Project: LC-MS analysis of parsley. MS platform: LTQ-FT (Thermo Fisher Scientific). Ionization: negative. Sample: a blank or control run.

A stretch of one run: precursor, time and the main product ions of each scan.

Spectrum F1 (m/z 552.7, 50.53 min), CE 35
221.8:32 272.8:42 311.2:9 375.1:18 404.0:7 416.9:19 456.1:5 457.5:22 464.9:38 471.6:96 484.0:21 490.0:34 493.2:13 494.0:20 506.4:100 508.4:24 514.5:9 516.2:26 524.7:26 533.9:68 534.9:28 535.9:43

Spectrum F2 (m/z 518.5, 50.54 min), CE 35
257.2:4 422.1:7 426.3:36 428.3:5 429.2:8 431.4:6 434.0:12 443.7:6 450.4:5 451.1:43 453.4:5 454.5:4 455.7:16 459.5:15 463.5:22 472.2:31 473.2:32 474.1:24 475.5:8 481.0:12 482.2:71 483.2:32 486.8:10 495.1:61 500.1:100 501.0:49 502.0:19 509.7:40

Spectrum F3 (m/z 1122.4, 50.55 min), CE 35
1058.5:25 1059.9:100 1076.0:38 1090.6:75 1091.5:56

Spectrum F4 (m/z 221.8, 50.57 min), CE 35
161.0:3 203.9:100

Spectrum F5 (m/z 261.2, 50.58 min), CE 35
215.0:3 217.1:3 243.3:100

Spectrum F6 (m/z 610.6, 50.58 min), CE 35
219.9:18 280.1:20 300.0:8 407.2:55 412.9:14 434.3:21 489.8:36 495.2:23 517.6:26 520.4:8 521.1:15 523.4:61 551.3:9 556.2:26 563.7:21 564.6:100 565.4:77 582.8:7 587.6:24 591.9:65 592.8:90 593.8:18 596.1:10 601.0:44 601.6:38 610.8:30

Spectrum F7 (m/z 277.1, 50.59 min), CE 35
199.2:11 215.1:14 231.1:4 233.0:4 241.3:10 259.2:100

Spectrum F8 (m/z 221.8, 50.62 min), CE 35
138.9:5 176.9:4 178.0:6 203.9:100 206.2:4 221.8:8

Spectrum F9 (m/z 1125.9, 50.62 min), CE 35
833.5:21 937.5:100 1125.5:8

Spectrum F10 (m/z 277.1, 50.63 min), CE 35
165.0:3 199.2:9 215.2:11 231.0:5 233.0:7 241.2:8 259.1:100

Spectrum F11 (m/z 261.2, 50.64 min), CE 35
243.1:100

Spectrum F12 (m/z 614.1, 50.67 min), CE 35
210.2:4 480.3:10 495.3:26 504.0:32 517.1:8 527.8:12 529.0:14 542.2:18 545.9:10 560.1:4 567.7:35 570.5:85 577.8:40 582.3:25 595.9:100 604.0:51 605.5:19
